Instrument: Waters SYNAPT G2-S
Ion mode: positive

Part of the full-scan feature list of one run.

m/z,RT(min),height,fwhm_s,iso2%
294.131,3.60,1.2e3,5,-
759.389,3.60,1.1e3,6,-
369.115,3.60,1.0e3,4,-
272.149,3.60,8.3e2,4,-
257.070,3.60,3.7e2,16,-
814.433,3.60,3.4e2,4,-
372.237,3.61,1.8e3,4,-
151.112,3.61,7.3e2,5,-
159.957,3.61,3.4e2,7,-
433.001,3.61,3.4e2,8,-
207.066,3.61,2.9e2,28,-
277.047,3.63,1.8e3,16,-
257.082,3.63,3.9e2,7,-
978.280,3.63,3.9e2,5,-
116.975,3.63,3.3e2,20,-
699.204,3.63,3.1e2,7,-
339.019,3.65,3.9e2,11,-
699.339,3.65,2.7e2,7,-
951.474,3.67,8.0e2,11,-
978.677,3.67,6.3e2,7,-
978.873,3.67,5.8e2,8,-
328.211,3.67,4.4e2,7,-
815.900,3.68,7.3e2,11,-
978.881,3.68,6.7e2,6,-
816.064,3.68,5.9e2,10,-
804.883,3.68,5.6e2,4,-
815.556,3.70,1.3e3,12,-
979.081,3.70,7.5e2,4,-
1141.166,3.70,6.7e2,8,-
263.137,3.70,4.1e2,4,-
978.478,3.70,3.9e2,10,-
236.167,3.70,3.0e2,14,-
815.572,3.70,2.7e2,19,-
303.131,3.72,2.5e3,4,-
281.150,3.72,2.5e3,3,-
134.097,3.72,1.1e3,4,-
815.407,3.72,1.0e3,12,-
815.263,3.72,8.7e2,6,-
950.806,3.72,8.7e2,9,-
1141.364,3.72,5.5e2,9,-
816.235,3.72,5.3e2,8,-
148.112,3.72,5.3e2,5,-
176.107,3.72,5.3e2,4,-
950.639,3.72,5.2e2,8,-
221.129,3.72,4.4e2,4,-
1141.567,3.72,4.2e2,7,-
726.385,3.72,3.4e2,8,-
197.129,3.72,2.8e2,7,-
135.117,3.73,3.6e3,4,-
153.128,3.73,3.4e3,4,-
149.133,3.73,3.2e3,4,-
206.154,3.73,3.1e3,4,-
308.119,3.73,2.7e3,4,-
195.138,3.73,2.7e3,6,-
118.050,3.73,1.8e3,4,-
133.102,3.73,1.5e3,6,-
293.136,3.73,1.4e3,4,-
224.165,3.73,1.0e3,4,-
159.117,3.73,1.0e3,4,-
235.133,3.73,9.9e2,7,-
368.150,3.73,8.0e2,4,-
1140.965,3.73,7.9e2,9,-
151.112,3.73,7.5e2,5,-
107.086,3.73,6.6e2,6,-
285.075,3.73,5.7e2,20,-
135.081,3.73,5.5e2,6,-
1141.376,3.73,5.4e2,6,-
314.134,3.73,5.3e2,5,-
815.118,3.73,5.2e2,12,-
406.084,3.73,4.4e2,4,-
121.101,3.73,4.3e2,4,-
181.086,3.73,4.2e2,4,-
324.088,3.73,4.1e2,6,-
253.142,3.73,3.5e2,6,-
117.071,3.73,3.4e2,5,-
217.122,3.73,3.1e2,6,-
290.107,3.73,3.0e2,5,-
384.119,3.73,3.0e2,8,-
123.055,3.73,2.9e2,21,-
299.055,3.75,3.5e3,5,-
210.110,3.75,2.4e3,5,-
226.075,3.75,1.8e3,5,-
286.107,3.75,1.8e3,5,-
311.142,3.75,1.7e3,5,-
950.973,3.75,1.6e3,10,-
279.093,3.75,1.4e3,145,-
182.083,3.75,7.6e2,5,-
153.092,3.75,7.6e2,5,-
188.128,3.75,6.0e2,5,-
228.090,3.75,4.6e2,5,-
110.061,3.75,2.8e2,7,-
324.043,3.77,5.9e2,5,-
1140.770,3.77,4.5e2,12,-
257.079,3.77,3.6e2,9,-
855.741,3.77,3.2e2,6,-
950.814,3.77,3.1e2,6,-
267.120,3.77,2.9e2,11,-
951.817,3.77,2.8e2,12,-
203.110,3.80,3.9e3,4,-
125.096,3.80,2.4e3,5,-
220.137,3.80,1.0e3,5,-
374.257,3.80,4.8e2,7,-
242.119,3.80,4.0e2,5,-
507.112,3.80,3.9e2,5,-
815.834,3.80,3.8e2,12,-
216.138,3.80,2.9e2,5,-
856.410,3.80,2.7e2,5,-
238.145,3.81,7.1e2,5,-
163.112,3.81,6.9e2,6,-
541.784,3.81,6.1e2,4,-
136.922,3.81,5.7e2,17,-
859.188,3.81,4.0e2,13,-
473.231,3.81,2.8e2,6,-
156.066,3.83,8.4e2,6,-
278.136,3.83,5.8e2,8,-
343.223,3.83,5.7e2,4,-
337.038,3.83,4.2e2,16,-
761.419,3.83,3.2e2,5,-
177.947,3.83,3.1e2,14,-
167.070,3.85,1.5e3,4,-
249.073,3.85,1.2e3,4,-
121.065,3.85,1.2e3,4,-
251.164,3.85,7.3e2,9,-
291.157,3.85,6.1e2,4,-
233.153,3.85,5.4e2,5,-
766.414,3.85,3.1e2,6,-
376.268,3.87,1.0e3,4,-
265.144,3.87,1.0e3,4,-
262.110,3.87,7.1e2,7,-
247.133,3.87,6.1e2,4,-
795.404,3.87,3.2e2,4,-
1065.527,3.88,1.2e3,9,-
344.242,3.88,5.2e2,5,-
477.102,3.88,4.7e2,4,-
266.139,3.90,1.4e3,6,-
697.838,3.90,8.3e2,7,-
723.338,3.90,4.5e2,6,-
177.164,3.90,2.8e2,4,-
264.127,3.90,2.8e2,9,-
1065.536,3.92,2.0e3,6,-
516.248,3.92,6.5e2,5,-
718.352,3.92,4.9e2,5,-
642.419,3.92,3.9e2,5,-
538.229,3.92,3.0e2,5,-
214.919,3.92,3.0e2,18,-
735.638,3.95,4.6e2,5,-
191.143,3.95,4.0e2,5,-
735.388,3.97,3.9e2,5,-
141.959,3.97,3.7e2,44,-
137.060,3.97,2.9e2,16,-
164.107,4.00,2.1e3,6,-
272.058,4.00,6.3e2,6,-
512.156,4.00,4.2e2,4,-
881.629,4.02,3.7e2,10,-
397.183,4.04,4.1e3,5,-
195.138,4.04,3.1e3,5,-
325.176,4.04,1.8e3,5,-
135.118,4.04,1.0e3,5,-
392.228,4.04,8.5e2,5,-
1101.278,4.04,7.4e2,7,-
177.128,4.04,4.9e2,6,-
166.086,4.04,3.5e2,7,-
149.133,4.04,3.0e2,9,-
205.122,4.04,2.9e2,12,-
357.088,4.04,2.9e2,9,-
881.225,4.07,1.3e3,6,-
264.121,4.07,1.1e3,5,-
223.094,4.07,6.7e2,4,-
1101.029,4.07,6.7e2,8,-
881.421,4.07,6.3e2,7,-
881.431,4.07,4.9e2,9,-
267.122,4.07,4.6e2,8,-
109.101,4.07,4.4e2,7,-
224.129,4.07,4.3e2,7,-
223.134,4.07,4.2e2,6,-
219.136,4.07,4.1e2,14,-
880.827,4.07,3.8e2,9,-
881.827,4.07,3.5e2,5,-
121.101,4.07,3.4e2,6,-
107.086,4.07,3.2e2,6,-
263.126,4.07,3.0e2,5,-
309.168,4.07,2.7e2,8,-
165.055,4.08,1.2e3,5,-
165.092,4.08,8.1e2,5,-
196.143,4.08,7.8e2,6,-
137.097,4.08,7.5e2,5,-
463.087,4.08,5.0e2,4,-
249.111,4.08,4.7e2,9,-
258.170,4.08,3.2e2,5,-
347.114,4.10,7.5e2,5,-
881.023,4.10,5.8e2,9,-
1101.786,4.10,3.4e2,10,-
270.170,4.12,4.4e2,4,-
252.160,4.12,3.4e2,5,-
459.091,4.13,7.4e2,4,-
177.163,4.13,3.7e2,4,-
220.169,4.15,1.1e3,4,-
325.151,4.15,8.3e2,3,-
229.122,4.15,7.7e2,5,-
164.108,4.15,7.6e2,5,-
194.117,4.15,6.0e2,8,-
341.243,4.17,1.7e3,4,-
335.022,4.17,1.5e3,26,-
240.160,4.17,9.3e2,4,-
308.147,4.17,9.2e2,5,-
714.888,4.17,6.3e2,6,-
231.074,4.17,6.3e2,5,-
171.149,4.17,6.0e2,9,-
586.841,4.17,4.9e2,5,-
268.155,4.17,4.4e2,6,-
280.152,4.17,4.4e2,6,-
159.957,4.17,3.7e2,8,-
233.078,4.19,4.6e2,7,-
147.116,4.19,3.2e2,5,-
647.270,4.20,6.4e2,4,-
149.060,4.20,3.8e2,11,-
196.954,4.22,9.0e2,40,-
175.148,4.22,4.9e2,7,-
151.112,4.22,3.9e2,13,-
752.885,4.22,3.2e2,5,-
251.162,4.24,1.1e3,6,-
372.238,4.24,9.1e2,9,-
336.025,4.24,3.6e2,20,-
357.006,4.24,3.2e2,13,-
256.986,4.24,3.1e2,13,-
1015.478,4.25,5.5e2,4,-
778.413,4.25,4.0e2,7,-
121.102,4.25,3.4e2,6,-
730.401,4.27,1.8e3,7,-
707.370,4.29,4.7e2,7,-
1086.331,4.29,4.3e2,6,-
173.132,4.29,4.3e2,7,-
775.532,4.29,3.3e2,14,-
385.184,4.29,3.1e2,7,-
904.780,4.31,2.3e3,11,-
407.167,4.31,1.7e3,6,-
191.143,4.31,1.3e3,6,-
209.154,4.31,5.1e2,5,-
367.175,4.31,4.7e2,5,-
137.988,4.31,2.7e2,31,-
1085.938,4.33,1.5e3,10,-
775.960,4.33,1.4e3,7,-
237.146,4.33,1.2e3,6,-
775.671,4.33,1.0e3,7,-
905.448,4.33,8.9e2,12,-
775.522,4.33,5.6e2,11,-
743.717,4.33,4.4e2,6,-
207.100,4.33,3.9e2,13,-
776.241,4.33,3.5e2,9,-
167.107,4.33,3.5e2,5,-
1085.740,4.35,1.6e3,11,-
904.450,4.35,8.5e2,7,-
699.880,4.35,4.9e2,5,-
892.254,4.35,4.8e2,10,-
892.664,4.35,3.7e2,6,-
1115.327,4.35,3.0e2,8,-
905.115,4.37,2.4e3,11,-
904.615,4.37,1.6e3,11,-
1085.336,4.37,7.0e2,10,-
775.810,4.37,6.5e2,10,-
268.155,4.37,5.4e2,6,-
1085.134,4.37,4.4e2,5,-
214.917,4.37,4.1e2,22,-
743.549,4.37,3.9e2,8,-
1085.536,4.39,1.6e3,11,-
1086.140,4.39,1.1e3,11,-
1086.342,4.39,7.7e2,11,-
892.457,4.39,5.5e2,15,-
271.060,4.40,5.4e2,29,-
744.217,4.40,3.8e2,12,-
776.096,4.40,3.7e2,11,-
1045.528,4.40,3.4e2,7,-
299.128,4.40,3.1e2,10,-
297.146,4.40,3.1e2,30,-
892.656,4.42,4.7e2,12,-
904.628,4.42,3.6e2,9,-
468.751,4.42,2.7e2,6,-
299.054,4.44,2.3e3,5,-
259.097,4.44,5.5e2,5,-
744.042,4.44,3.5e2,13,-
627.657,4.45,8.5e2,5,-
744.054,4.45,4.4e2,4,-
325.212,4.47,6.1e2,4,-
892.259,4.47,4.2e2,6,-
277.047,4.49,3.1e3,4,-
412.141,4.49,2.6e3,5,-
239.060,4.49,1.8e3,4,-
223.094,4.49,1.1e3,7,-
299.092,4.49,8.6e2,5,-
165.091,4.49,8.4e2,4,-
439.164,4.49,6.7e2,4,-
267.120,4.49,5.9e2,3,-
119.086,4.49,3.6e2,8,-
188.107,4.49,3.5e2,6,-
137.096,4.49,3.4e2,13,-
156.014,4.49,3.1e2,5,-
265.141,4.51,7.2e2,6,-
364.139,4.51,5.2e2,6,-
236.110,4.51,3.1e2,5,-
257.081,4.52,1.9e3,5,-
390.122,4.52,8.2e2,5,-
826.501,4.52,5.3e2,5,-
197.063,4.52,3.9e2,5,-
656.601,4.52,3.7e2,13,-
656.349,4.52,3.2e2,9,-
594.335,4.54,4.7e2,11,-
214.916,4.54,3.7e2,13,-
910.448,4.54,3.1e2,8,-
353.066,4.56,4.0e2,5,-
159.957,4.58,4.3e2,45,-
1060.487,4.58,4.0e2,8,-
656.851,4.58,3.0e2,12,-
888.226,4.60,5.4e2,5,-
226.144,4.62,1.5e3,5,-
406.187,4.62,7.3e2,5,-
272.149,4.62,3.0e2,5,-
238.142,4.64,7.2e2,4,-
150.092,4.64,4.1e2,6,-
888.422,4.64,2.7e2,6,-
116.976,4.67,3.7e2,16,-
407.168,4.67,3.1e2,26,-
763.942,4.69,1.6e3,8,-
731.880,4.69,1.4e3,7,-
285.076,4.69,8.3e2,5,-
447.091,4.69,2.9e2,31,-
269.081,4.71,2.9e3,7,-
298.108,4.71,5.0e2,9,-
359.169,4.71,4.6e2,6,-
409.183,4.71,4.6e2,7,-
193.159,4.71,3.4e2,4,-
154.123,4.71,3.0e2,7,-
183.139,4.71,3.0e2,5,-
764.954,4.71,2.8e2,6,-
200.128,4.72,3.0e3,5,-
269.080,4.72,2.9e3,6,-
201.149,4.72,1.9e3,4,-
399.161,4.72,1.5e3,4,-
165.128,4.72,7.4e2,4,-
125.097,4.72,6.7e2,5,-
222.111,4.72,6.0e2,5,-
238.075,4.72,6.0e2,4,-
192.049,4.72,5.8e2,5,-
147.117,4.72,5.4e2,4,-
467.094,4.72,3.5e2,6,-
223.133,4.72,3.4e2,5,-
415.129,4.74,7.1e2,5,-
451.124,4.74,2.7e2,5,-
299.093,4.78,3.3e2,5,-
253.154,4.79,7.3e2,4,-
906.269,4.79,7.1e2,5,-
327.122,4.79,4.4e2,5,-
1087.130,4.79,4.3e2,12,-
280.098,4.79,2.9e2,48,-
223.094,4.79,2.9e2,7,-
287.056,4.79,2.7e2,9,-
249.146,4.81,3.3e2,11,-
776.950,4.81,2.7e2,4,-
374.254,4.83,4.6e3,6,-
782.877,4.83,5.9e2,10,-
1087.325,4.83,3.7e2,13,-
906.609,4.83,3.6e2,14,-
905.777,4.83,3.2e2,5,-
906.111,4.84,1.0e3,6,-
906.442,4.84,5.5e2,14,-
776.814,4.84,4.7e2,5,-
1092.135,4.84,4.6e2,5,-
214.918,4.84,4.0e2,13,-
782.623,4.84,3.9e2,6,-
1087.336,4.84,3.4e2,12,-
1087.930,4.84,3.2e2,7,-
1087.527,4.84,3.1e2,12,-
113.964,4.87,7.0e2,30,-
783.129,4.87,6.4e2,10,-
286.202,4.87,5.8e2,7,-
780.673,4.87,4.5e2,5,-
149.060,4.87,2.8e2,8,-
910.845,4.89,1.6e3,8,-
759.204,4.89,9.8e2,11,-
906.282,4.89,8.0e2,7,-
910.282,4.89,6.4e2,13,-
1087.730,4.89,3.5e2,12,-
1087.542,4.89,2.9e2,11,-
708.029,4.89,2.8e2,7,-
911.245,4.91,1.6e3,11,-
911.446,4.91,1.5e3,9,-
910.447,4.91,6.3e2,16,-
1092.333,4.91,3.6e2,9,-
1138.553,4.92,9.6e2,10,-
1092.738,4.92,5.9e2,6,-
906.617,4.92,3.3e2,8,-
911.046,4.94,1.8e3,10,-
911.648,4.94,8.8e2,9,-
759.873,4.94,6.9e2,6,-
759.037,4.94,6.2e2,10,-
911.843,4.94,5.1e2,8,-
1092.547,4.94,3.9e2,5,-
417.156,4.94,3.7e2,4,-
1148.045,4.94,3.2e2,9,-
475.124,4.94,3.0e2,5,-
1092.935,4.94,2.7e2,7,-
